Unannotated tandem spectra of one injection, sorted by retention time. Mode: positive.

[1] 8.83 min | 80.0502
80.050;100 / 69.078;3 / 61.902;4 / 53.998;15 / 53.003;76 / 52.019;4

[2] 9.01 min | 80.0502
80.050;100 / 56.846;3 / 55.595;3 / 53.998;12 / 53.003;69

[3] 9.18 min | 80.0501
80.050;100 / 53.998;13 / 53.003;70 / 52.019;4

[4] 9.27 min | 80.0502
80.050;100 / 58.543;3 / 53.998;14 / 53.003;76

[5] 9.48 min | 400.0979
74.097;100 / 57.071;16

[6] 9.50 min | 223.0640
223.063;74 / 219.990;100 / 209.012;20 / 118.949;16 / 91.058;34 / 79.032;14 / 73.047;17

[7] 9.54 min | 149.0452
149.044;53 / 121.039;22 / 121.029;100 / 115.970;12 / 95.027;12 / 93.037;31 / 91.058;89 / 75.027;27 / 73.047;49 / 65.039;31 / 61.066;11

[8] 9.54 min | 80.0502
80.050;100 / 66.495;4 / 53.998;14 / 53.003;72

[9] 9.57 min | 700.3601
314.139;27 / 286.107;35 / 268.097;100 / 222.023;6 / 89.060;4

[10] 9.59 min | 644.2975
314.139;12 / 286.108;35 / 268.097;100

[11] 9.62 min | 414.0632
414.065;9 / 370.074;100 / 342.043;29 / 332.057;5 / 326.047;15 / 314.048;4 / 286.107;11 / 268.097;59 / 219.120;9 / 219.092;4

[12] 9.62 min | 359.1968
313.772;6 / 303.336;7 / 286.108;34 / 268.097;100 / 219.070;18 / 219.044;22 / 69.025;5

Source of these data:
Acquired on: Q Exactive HF
Run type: pooled QC
Title: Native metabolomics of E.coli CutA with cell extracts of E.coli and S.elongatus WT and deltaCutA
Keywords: CutA, native metabolomics
